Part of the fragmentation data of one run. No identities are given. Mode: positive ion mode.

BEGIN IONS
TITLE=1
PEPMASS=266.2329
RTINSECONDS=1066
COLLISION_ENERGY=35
257.9707 100
256.8209 6
251.1515 4
237.9730 79
223.2414 8
222.0493 19
202.1126 32
195.0796 4
184.1675 5
167.0611 11
166.0184 10
END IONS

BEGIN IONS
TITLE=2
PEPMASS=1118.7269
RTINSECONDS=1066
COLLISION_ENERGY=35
1100.2566 65
909.2050 8
826.3455 65
614.0428 99
479.2044 100
END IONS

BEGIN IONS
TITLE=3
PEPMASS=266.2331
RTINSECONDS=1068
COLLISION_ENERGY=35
257.8740 100
249.1181 21
237.9161 42
223.1461 4
222.0788 25
201.9988 23
173.9694 4
166.1584 8
END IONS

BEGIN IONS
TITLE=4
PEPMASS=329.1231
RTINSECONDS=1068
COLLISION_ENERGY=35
320.1620 26
314.9097 7
312.1951 7
311.1168 50
308.0523 5
296.1272 6
287.2298 5
286.1264 43
283.0342 13
271.0578 5
258.2809 4
257.3046 45
254.1135 5
253.0772 100
251.0934 26
239.2824 7
213.0903 7
177.0248 7
175.0380 19
163.0709 9
156.9384 5
109.0008 5
END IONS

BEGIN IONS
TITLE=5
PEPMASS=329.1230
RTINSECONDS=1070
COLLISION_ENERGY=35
319.7225 12
312.0557 32
311.0839 100
286.1219 43
285.2133 19
283.9586 16
282.2991 10
272.8679 10
272.2509 24
268.8846 17
265.1436 10
252.9588 81
250.7603 36
234.8838 9
213.2142 23
210.2609 20
201.2087 10
177.0890 17
170.2180 17
162.8938 12
145.0445 10
137.0128 14
END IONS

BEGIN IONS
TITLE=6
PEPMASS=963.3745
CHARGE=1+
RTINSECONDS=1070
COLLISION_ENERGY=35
944.2493 18
927.0574 27
918.5095 12
910.3664 9
813.1512 20
809.9095 44
800.8759 100
774.6853 19
773.4689 12
637.9996 88
625.4371 33
542.1398 30
492.9437 7
483.8266 16
479.3091 47
463.3195 9
426.1912 12
317.2004 75
292.3222 21
END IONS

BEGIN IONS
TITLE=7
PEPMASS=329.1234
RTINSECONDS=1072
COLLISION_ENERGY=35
312.3019 11
311.2776 64
304.2319 19
299.2707 9
293.3253 10
289.9070 16
288.0525 5
286.7286 8
285.9838 83
285.0451 23
271.9241 5
260.1729 7
252.9478 100
251.1593 50
228.9399 10
226.1447 5
214.1263 16
210.0003 24
195.2271 7
162.9946 13
137.1683 11
122.1108 13
END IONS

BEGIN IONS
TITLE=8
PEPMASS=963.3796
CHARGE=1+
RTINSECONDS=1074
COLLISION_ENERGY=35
801.1260 100
774.2891 11
773.6796 28
698.8876 19
677.3974 5
638.1924 5
503.3970 22
491.3180 32
487.3600 8
479.2078 8
341.3032 15
331.1993 54
327.0606 5
317.0612 39
302.3520 9
281.1298 7
END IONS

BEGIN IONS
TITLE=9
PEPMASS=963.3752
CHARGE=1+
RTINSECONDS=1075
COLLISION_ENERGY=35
945.4587 15
944.2109 10
936.8796 18
830.3404 9
827.2332 25
801.2276 100
788.9805 9
773.2230 10
655.0211 10
646.4228 15
628.5721 8
621.1969 26
493.2041 17
331.1955 21
317.1393 12
299.1157 12
286.2680 19
267.2423 15
END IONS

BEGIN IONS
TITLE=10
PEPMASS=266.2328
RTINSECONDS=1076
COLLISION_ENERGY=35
257.8483 100
249.2253 12
248.2785 7
239.0451 4
238.0507 49
222.2045 15
202.0792 25
166.0763 8
END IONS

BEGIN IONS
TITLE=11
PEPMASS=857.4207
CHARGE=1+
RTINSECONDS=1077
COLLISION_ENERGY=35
695.3945 100
END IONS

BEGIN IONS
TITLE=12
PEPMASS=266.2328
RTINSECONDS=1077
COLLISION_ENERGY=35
257.9405 100
249.2007 6
238.0065 52
222.1426 21
202.0978 31
173.9877 5
167.1336 4
166.1019 4
END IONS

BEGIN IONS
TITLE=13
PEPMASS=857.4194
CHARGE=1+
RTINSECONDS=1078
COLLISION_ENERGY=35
695.4052 100
END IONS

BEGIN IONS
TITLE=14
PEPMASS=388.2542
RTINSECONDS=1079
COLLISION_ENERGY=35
371.2063 100
END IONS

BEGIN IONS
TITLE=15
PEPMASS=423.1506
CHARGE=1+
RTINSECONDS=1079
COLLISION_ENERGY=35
414.8415 9
413.7099 22
409.3940 5
405.4272 100
404.6663 21
401.4129 11
394.3818 20
390.3576 24
386.8302 5
381.7902 6
377.0675 63
368.2344 6
357.2986 7
355.0261 11
345.3912 9
340.9599 22
330.3181 12
320.3219 8
292.1974 27
275.1885 28
261.1395 17
232.8484 20
END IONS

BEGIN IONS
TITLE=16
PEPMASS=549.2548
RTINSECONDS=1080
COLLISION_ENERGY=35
538.2850 33
537.4871 65
536.6465 47
533.3523 68
531.3538 54
526.6552 40
522.8360 50
504.5751 32
503.1609 54
501.9838 32
499.5242 46
487.9719 31
474.1309 55
464.9483 30
463.0609 50
452.4985 71
397.4232 40
387.0174 100
386.0555 43
385.2111 49
369.0477 40
225.1374 31
END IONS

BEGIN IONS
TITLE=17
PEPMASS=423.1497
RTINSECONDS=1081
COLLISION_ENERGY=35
414.4563 10
413.8091 11
406.6720 5
406.0037 13
404.9795 100
396.3508 6
379.9023 7
378.0964 13
376.9117 16
362.2277 5
359.2535 8
356.1752 11
351.3015 5
337.7814 6
332.9336 13
330.3884 7
293.3123 8
292.1445 10
279.2669 4
261.1649 18
249.2533 4
242.1739 6
END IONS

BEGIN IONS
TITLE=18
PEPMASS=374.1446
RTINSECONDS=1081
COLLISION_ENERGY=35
338.8904 6
211.9358 7
195.0234 100
180.1164 5
177.0972 50
END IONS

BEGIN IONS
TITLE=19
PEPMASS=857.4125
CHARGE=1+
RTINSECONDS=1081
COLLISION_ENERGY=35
695.3649 100
474.3041 4
END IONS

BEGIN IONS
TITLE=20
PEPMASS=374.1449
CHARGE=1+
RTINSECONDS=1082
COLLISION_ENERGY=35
338.8464 4
212.0857 5
195.0919 100
180.1064 4
177.0854 48
END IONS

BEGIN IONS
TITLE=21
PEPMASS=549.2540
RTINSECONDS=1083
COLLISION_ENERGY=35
540.8797 11
537.2919 15
534.8137 16
533.2863 10
531.2211 100
519.8699 25
493.3962 18
492.6713 17
487.3876 17
484.1129 12
470.4456 13
461.3849 18
446.1739 18
428.4394 12
422.2158 14
405.2916 11
402.8088 11
387.1710 54
386.4229 21
371.2475 10
369.3124 10
353.2769 14
END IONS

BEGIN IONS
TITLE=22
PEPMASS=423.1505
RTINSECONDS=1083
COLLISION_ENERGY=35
413.7754 51
411.0988 7
405.0951 100
395.7866 30
394.8759 19
390.7702 6
377.4129 8
367.7230 6
365.2662 17
357.1785 34
353.2603 9
348.3770 6
333.0108 21
317.8531 6
302.0652 18
293.3576 13
283.9757 10
283.3562 14
273.3315 6
261.3049 31
211.2500 7
132.1312 13
END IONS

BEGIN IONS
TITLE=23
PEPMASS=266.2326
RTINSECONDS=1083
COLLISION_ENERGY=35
258.2806 100
248.2176 11
237.9277 89
223.1400 11
222.1582 42
203.1822 8
202.0493 57
195.2241 5
184.0248 5
174.0865 13
167.0315 7
166.0575 10
END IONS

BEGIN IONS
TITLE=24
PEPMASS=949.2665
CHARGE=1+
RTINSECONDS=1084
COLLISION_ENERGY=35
787.0372 100
479.0770 22
317.0955 82
302.0205 5
END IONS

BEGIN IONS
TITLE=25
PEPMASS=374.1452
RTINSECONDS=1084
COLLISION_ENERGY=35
356.1018 4
211.9588 6
195.1580 100
180.1971 5
177.1193 65
END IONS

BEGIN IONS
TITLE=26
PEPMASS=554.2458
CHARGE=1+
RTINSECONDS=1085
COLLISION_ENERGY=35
536.2251 6
378.4068 7
195.0798 100
180.1758 5
165.1574 4
END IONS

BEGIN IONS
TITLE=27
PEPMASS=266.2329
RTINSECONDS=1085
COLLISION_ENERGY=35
257.8545 100
249.1130 11
238.0503 39
222.0687 20
202.0186 20
167.1553 5
166.1757 5
END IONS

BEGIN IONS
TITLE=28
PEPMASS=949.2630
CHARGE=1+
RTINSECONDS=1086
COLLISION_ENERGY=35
787.0688 100
479.1395 27
317.1125 82
302.1370 5
END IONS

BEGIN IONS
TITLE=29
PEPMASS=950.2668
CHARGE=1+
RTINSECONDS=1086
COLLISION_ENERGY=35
788.0672 93
787.0582 74
480.0276 15
479.0345 26
318.2133 35
317.0999 100
302.1495 6
END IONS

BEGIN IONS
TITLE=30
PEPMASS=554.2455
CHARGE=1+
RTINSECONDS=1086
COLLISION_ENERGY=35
536.2341 5
378.2776 7
195.1155 100
180.1730 4
END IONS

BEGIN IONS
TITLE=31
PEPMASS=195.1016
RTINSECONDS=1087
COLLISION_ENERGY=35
180.1098 100
165.1417 10
164.0828 11
163.0601 7
150.1259 5
138.0255 15
135.0406 5
END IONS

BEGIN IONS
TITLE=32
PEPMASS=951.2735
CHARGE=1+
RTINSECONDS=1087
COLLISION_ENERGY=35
789.1457 100
788.1813 37
787.0547 11
481.0792 11
480.0601 12
479.0496 13
319.2222 26
318.1200 50
317.0855 61
END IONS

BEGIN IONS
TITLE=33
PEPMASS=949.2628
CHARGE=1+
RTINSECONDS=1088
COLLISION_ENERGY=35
787.0436 100
479.0585 29
317.1130 92
302.0382 5
END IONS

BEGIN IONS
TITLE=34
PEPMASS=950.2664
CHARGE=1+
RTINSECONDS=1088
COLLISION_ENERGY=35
788.1031 100
787.0858 57
480.1274 15
479.0538 22
318.2231 37
317.1389 98
302.0776 8
END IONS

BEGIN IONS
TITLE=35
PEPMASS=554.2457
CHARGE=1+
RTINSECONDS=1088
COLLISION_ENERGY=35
536.4343 6
378.3747 7
195.1196 100
180.1115 5
END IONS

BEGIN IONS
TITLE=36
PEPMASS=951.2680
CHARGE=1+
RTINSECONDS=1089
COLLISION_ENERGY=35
789.1864 100
788.2438 73
787.2490 26
481.1461 13
480.1214 20
479.0382 17
319.2038 21
318.1469 58
317.1060 86
303.1107 5
302.1349 5
END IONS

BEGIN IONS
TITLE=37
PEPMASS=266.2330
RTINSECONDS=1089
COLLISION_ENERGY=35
257.9442 100
248.2037 4
237.9382 51
222.1102 23
202.0153 26
167.0465 4
166.1262 9
END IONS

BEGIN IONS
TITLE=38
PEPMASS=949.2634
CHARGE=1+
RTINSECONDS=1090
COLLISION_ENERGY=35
787.0086 100
479.0999 24
317.2216 87
302.1708 5
END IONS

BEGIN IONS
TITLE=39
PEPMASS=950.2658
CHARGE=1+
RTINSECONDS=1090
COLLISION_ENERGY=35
788.0546 100
787.0854 29
480.0707 18
479.0443 19
318.1329 35
317.1152 79
302.1579 7
END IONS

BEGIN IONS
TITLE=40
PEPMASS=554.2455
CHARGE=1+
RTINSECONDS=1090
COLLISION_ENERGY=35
536.2516 24
518.3192 5
378.2879 28
360.3399 14
195.1012 100
180.1955 4
END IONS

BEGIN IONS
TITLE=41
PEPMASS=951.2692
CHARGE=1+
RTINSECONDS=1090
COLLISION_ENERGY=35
789.1248 100
788.2885 44
787.2255 15
481.1180 12
480.0724 14
479.1104 10
319.1805 20
318.1443 44
317.1516 70
302.0856 6
END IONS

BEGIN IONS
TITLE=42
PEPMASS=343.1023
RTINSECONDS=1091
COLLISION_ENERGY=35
333.9675 10
327.9332 15
326.9611 14
326.1757 27
325.1541 100
321.2752 17
314.7274 17
305.1093 15
300.1744 11
297.2046 35
280.0527 23
278.9814 12
276.0787 14
275.0319 66
273.9877 18
268.7193 13
261.1665 15
238.0428 15
199.2137 18
181.0861 20
162.9542 19
158.9256 12
END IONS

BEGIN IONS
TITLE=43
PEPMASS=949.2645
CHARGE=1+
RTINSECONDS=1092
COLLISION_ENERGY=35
787.0189 100
479.0662 25
317.1888 89
302.1303 6
END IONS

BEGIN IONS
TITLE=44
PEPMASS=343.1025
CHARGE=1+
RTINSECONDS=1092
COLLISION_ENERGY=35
333.7839 7
329.3833 7
326.0045 6
325.1827 100
316.0900 15
315.0740 10
311.0271 15
298.2935 20
296.9055 19
281.1087 5
280.1623 9
275.0433 37
274.0747 9
255.0569 10
253.2426 23
243.0899 33
228.1598 8
226.9976 10
181.1386 21
171.2056 7
163.1711 14
101.8692 7
END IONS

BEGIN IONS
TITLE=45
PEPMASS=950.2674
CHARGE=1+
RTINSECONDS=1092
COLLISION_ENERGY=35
788.1242 100
787.2646 31
480.0334 17
479.0153 15
318.1400 46
317.0988 67
302.0873 7
END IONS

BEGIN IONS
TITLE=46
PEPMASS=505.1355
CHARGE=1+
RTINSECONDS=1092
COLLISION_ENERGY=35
487.5039 83
486.7823 100
482.1440 40
479.2551 94
477.5255 44
469.3541 45
468.4707 50
459.1583 72
424.2674 42
395.1825 60
390.0525 43
386.1925 39
356.3874 82
349.1143 88
342.9928 94
325.2342 62
309.0099 38
302.1168 49
282.0969 48
279.2710 58
254.1521 46
222.2485 34
END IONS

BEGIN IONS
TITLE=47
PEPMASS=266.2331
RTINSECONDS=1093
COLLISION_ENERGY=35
257.9794 100
251.0480 6
248.2043 4
239.1038 6
238.0174 50
223.1941 5
222.2141 21
202.0225 39
174.1734 5
167.1074 5
165.9253 5
END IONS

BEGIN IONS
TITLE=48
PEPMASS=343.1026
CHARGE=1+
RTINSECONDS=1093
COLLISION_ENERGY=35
337.0244 23
334.0128 48
326.1927 21
325.2878 100
316.1770 13
307.1705 7
297.2596 17
289.3371 7
279.9758 13
279.2990 7
274.9946 81
274.0340 14
272.0455 13
262.0616 10
253.8576 11
252.1377 7
242.0524 20
234.1153 7
217.0692 7
199.0470 12
180.9978 26
163.1852 17
END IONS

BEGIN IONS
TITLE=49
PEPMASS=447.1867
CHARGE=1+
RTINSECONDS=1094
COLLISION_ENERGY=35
429.3388 100
428.6816 43
418.8624 13
403.4948 32
401.6826 29
389.2554 12
387.1303 13
369.3919 29
343.1371 18
342.1199 12
340.6821 22
332.9591 31
310.1406 13
308.2712 11
300.0030 27
292.0004 14
290.1244 18
285.2669 48
264.0500 15
263.0418 17
247.1889 15
243.1566 18
END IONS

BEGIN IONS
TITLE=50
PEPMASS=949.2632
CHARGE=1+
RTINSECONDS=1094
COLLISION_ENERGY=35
787.0225 100
479.0237 24
317.1184 81
302.2467 5
END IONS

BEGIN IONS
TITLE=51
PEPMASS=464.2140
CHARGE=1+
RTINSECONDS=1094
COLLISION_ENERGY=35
325.0883 35
288.9117 6
284.9355 100
270.9881 6
266.9758 5
249.1108 8
231.0808 10
189.1515 5
163.0204 25
144.9993 13
END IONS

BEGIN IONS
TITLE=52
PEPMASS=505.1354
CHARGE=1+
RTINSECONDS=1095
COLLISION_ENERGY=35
496.1380 23
487.1547 100
482.8375 8
474.8033 17
469.2100 19
458.8112 19
440.2462 17
438.3192 8
424.1923 38
414.9232 6
407.0939 15
353.3015 33
342.8736 11
317.9576 8
309.1383 6
288.2546 27
282.3199 90
281.2521 9
264.1448 8
231.0316 9
225.2121 12
183.2209 7
END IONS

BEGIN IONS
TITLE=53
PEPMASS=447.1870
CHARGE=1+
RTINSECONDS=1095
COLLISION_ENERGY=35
437.8080 17
428.9721 100
421.6682 23
411.2366 18
404.0698 9
401.3786 22
389.1631 12
387.4672 16
381.0593 14
377.1857 11
350.2060 26
340.1293 18
324.0151 20
315.0978 12
307.2610 18
300.2032 31
290.1703 13
285.2190 100
272.2838 16
222.1502 30
195.1965 25
177.0565 9
END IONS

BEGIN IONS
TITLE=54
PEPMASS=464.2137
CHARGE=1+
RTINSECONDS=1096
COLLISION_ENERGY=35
324.9643 46
288.9311 7
284.9514 100
249.1718 7
231.1163 11
162.9513 24
145.1324 14
END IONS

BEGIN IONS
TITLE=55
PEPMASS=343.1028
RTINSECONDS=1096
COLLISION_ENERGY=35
333.9366 74
326.0753 19
324.9845 100
321.2277 38
316.1097 15
315.3045 11
307.1917 17
298.0778 17
297.1602 22
281.1517 15
280.0202 16
278.1453 26
275.1262 23
265.0852 11
262.0464 38
255.1954 13
250.1250 9
237.2327 16
228.0457 12
221.2259 10
178.1971 13
163.1359 11
END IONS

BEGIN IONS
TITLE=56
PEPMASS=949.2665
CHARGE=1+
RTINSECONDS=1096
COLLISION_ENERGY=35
787.0455 100
478.9942 26
317.0856 79
302.0485 7
END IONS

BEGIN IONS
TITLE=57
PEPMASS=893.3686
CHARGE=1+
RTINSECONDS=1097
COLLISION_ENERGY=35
827.9455 83
819.1146 80
736.2244 29
711.5681 23
590.4399 100
574.4025 33
571.9252 84
536.4180 24
END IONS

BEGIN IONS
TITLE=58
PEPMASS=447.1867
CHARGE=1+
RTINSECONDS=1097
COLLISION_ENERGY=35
437.8924 35
436.0137 14
429.1771 100
427.3367 18
419.0166 16
404.2014 25
391.7396 14
385.2544 16
384.3010 26
383.1762 22
358.0464 23
326.9444 22
318.3264 13
312.1967 17
301.0602 19
300.2462 19
298.2112 37
285.0668 58
284.2986 14
271.1273 14
254.1479 21
242.9229 27
END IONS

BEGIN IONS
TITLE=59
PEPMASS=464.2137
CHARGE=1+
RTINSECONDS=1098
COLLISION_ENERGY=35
446.5459 6
325.0210 50
288.7811 7
285.0723 100
270.9845 6
266.9930 4
248.9724 9
231.1392 14
189.1225 5
163.1089 26
144.9783 16
END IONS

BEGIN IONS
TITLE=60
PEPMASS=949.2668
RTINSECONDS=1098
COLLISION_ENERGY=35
787.0797 100
479.0673 23
317.1324 77
END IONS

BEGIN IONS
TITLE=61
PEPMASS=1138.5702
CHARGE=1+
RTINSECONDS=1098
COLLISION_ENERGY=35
1081.7378 5
958.4050 100
END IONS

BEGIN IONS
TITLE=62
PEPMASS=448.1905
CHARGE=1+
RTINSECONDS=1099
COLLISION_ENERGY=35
430.2575 100
416.1696 7
412.2926 46
394.2404 25
376.2512 33
366.7230 6
358.1644 14
343.2170 8
325.1270 5
318.2158 8
309.2144 11
286.3170 21
282.0872 8
276.9889 25
274.1399 6
268.0757 11
250.1295 10
238.2675 18
236.2352 19
224.2187 7
196.0336 9
195.1541 40
END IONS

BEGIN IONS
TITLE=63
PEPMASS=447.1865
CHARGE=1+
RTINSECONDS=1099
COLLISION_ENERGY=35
438.1642 36
437.2598 26
430.1360 20
429.1125 100
424.7404 30
365.7500 9
363.3715 11
362.1041 19
359.3288 15
358.3898 33
347.2166 22
332.1150 20
326.0815 7
307.9711 11
298.0361 14
293.3079 7
254.2228 8
251.2037 11
235.2533 8
203.2065 13
194.9225 11
172.1813 8
END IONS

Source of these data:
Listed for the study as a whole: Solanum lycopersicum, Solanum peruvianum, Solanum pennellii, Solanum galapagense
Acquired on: LTQ-FT (Thermo Fisher Scientific)
Sample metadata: tissue: fruit; organism: Solanum peruvianum; cultivar: LA0372
Data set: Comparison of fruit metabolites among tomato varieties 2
